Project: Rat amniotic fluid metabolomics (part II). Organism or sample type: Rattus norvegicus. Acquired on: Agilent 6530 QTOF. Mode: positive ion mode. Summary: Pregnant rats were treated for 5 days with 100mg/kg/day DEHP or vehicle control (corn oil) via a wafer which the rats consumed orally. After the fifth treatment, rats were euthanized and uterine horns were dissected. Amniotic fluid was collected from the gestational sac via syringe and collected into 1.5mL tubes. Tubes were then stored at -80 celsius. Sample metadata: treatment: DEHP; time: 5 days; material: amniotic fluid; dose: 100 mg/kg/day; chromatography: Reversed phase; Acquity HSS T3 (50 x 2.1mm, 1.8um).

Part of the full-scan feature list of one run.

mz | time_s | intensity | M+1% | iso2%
136.038 | 652 | 2.1e3 | - | -
186.993 | 652 | 2.0e3 | - | -
170.987 | 654 | 2.1e3 | - | -
140.068 | 655 | 2.2e3 | - | -
139.966 | 656 | 1.9e3 | - | -
116.985 | 658 | 3.2e3 | - | -
265.072 | 658 | 1.9e3 | - | -
209.097 | 664 | 2.5e3 | - | -
151.042 | 665 | 2.3e3 | - | -
168.983 | 665 | 2.2e3 | - | -
136.042 | 666 | 1.9e3 | - | -
227.127 | 667 | 4.2e3 | - | -
249.111 | 668 | 4.2e3 | - | -
145.957 | 668 | 1.9e3 | - | -
163.039 | 670 | 6.3e3 | - | -
116.989 | 670 | 2.9e3 | - | -
144.984 | 673 | 2.2e3 | - | -
136.041 | 676 | 2.0e3 | - | -
139.966 | 677 | 2.0e3 | - | -
118.086 | 678 | 2.7e3 | - | -
229.141 | 680 | 4.6e3 | 18 | -
151.037 | 683 | 2.1e3 | - | -
136.040 | 685 | 2.0e3 | - | -
151.035 | 686 | 2.2e3 | - | -
140.989 | 687 | 1.9e3 | - | -
588.410 | 693 | 3.2e3 | 37 | 17
211.098 | 694 | 3.0e3 | - | -
333.144 | 695 | 3.4e3 | 21 | -
170.990 | 697 | 2.3e3 | - | -
222.960 | 699 | 2.4e3 | - | -
99.971 | 700 | 2.0e3 | - | -
186.993 | 701 | 2.4e3 | - | -
213.067 | 701 | 6.6e3 | 15 | -
191.085 | 702 | 2.8e3 | 24 | -
170.992 | 702 | 1.9e3 | - | -
136.040 | 707 | 2.1e3 | - | -
173.978 | 708 | 2.0e3 | - | -
168.984 | 709 | 2.7e3 | - | -
140.990 | 712 | 1.9e3 | - | -
151.037 | 712 | 2.5e3 | - | -
399.087 | 714 | 2.2e3 | - | -
170.990 | 714 | 2.1e3 | - | -
361.141 | 714 | 7.1e3 | 24 | -
383.122 | 714 | 2.8e3 | 28 | -
195.105 | 716 | 2.3e3 | - | -
227.126 | 717 | 4.1e3 | - | -
333.135 | 717 | 2.0e3 | - | -
145.956 | 719 | 2.1e3 | - | -
149.004 | 719 | 3.0e3 | - | -
333.145 | 722 | 3.1e3 | 25 | -
200.025 | 726 | 1.9e3 | - | -
143.034 | 727 | 1.9e3 | - | -
293.137 | 730 | 2.9e3 | 29 | -
237.143 | 730 | 1.9e3 | - | -
355.127 | 730 | 3.0e3 | 22 | -
301.119 | 732 | 2.9e3 | - | -
186.991 | 733 | 2.5e3 | - | -
197.114 | 733 | 2.0e3 | - | -
274.165 | 734 | 2.5e3 | - | -
290.143 | 735 | 6.4e3 | - | -
139.967 | 738 | 2.3e3 | - | -
136.039 | 746 | 2.1e3 | - | -
143.996 | 748 | 5.3e3 | - | -
303.085 | 748 | 2.4e3 | - | -
173.977 | 749 | 2.1e3 | - | -
149.006 | 750 | 2.1e3 | - | -
144.985 | 753 | 2.6e3 | - | -
140.994 | 754 | 2.4e3 | - | -
173.977 | 757 | 1.9e3 | - | -
170.991 | 763 | 1.9e3 | - | -
144.982 | 766 | 2.2e3 | - | -
151.036 | 768 | 2.5e3 | - | -
149.002 | 768 | 2.4e3 | - | -
317.189 | 769 | 5.6e3 | 20 | -
139.966 | 769 | 2.5e3 | - | -
127.985 | 769 | 3.9e3 | - | -
291.157 | 770 | 3.2e3 | - | -
143.032 | 771 | 2.3e3 | - | -
166.086 | 774 | 4.0e3 | - | -
149.004 | 776 | 2.4e3 | - | -
140.993 | 780 | 2.3e3 | - | -
173.977 | 781 | 2.3e3 | - | -
315.135 | 782 | 3.2e3 | 19 | -
186.991 | 783 | 2.8e3 | - | -
139.968 | 783 | 2.0e3 | - | -
170.990 | 786 | 2.1e3 | - | -
166.086 | 788 | 4.4e3 | - | -
186.993 | 788 | 2.5e3 | - | -
143.033 | 788 | 2.4e3 | - | -
203.104 | 791 | 2.6e3 | - | -
144.983 | 797 | 2.2e3 | - | -
140.989 | 799 | 3.0e3 | - | -
186.992 | 799 | 2.6e3 | - | -
333.132 | 802 | 7.1e3 | 19 | -
275.128 | 802 | 2.1e3 | 23 | -
923.012 | 802 | 2.0e3 | - | -
315.134 | 807 | 3.6e3 | 20 | -
293.140 | 809 | 2.8e3 | - | -
236.072 | 812 | 5.3e3 | - | -
347.161 | 812 | 7.3e3 | 21 | -
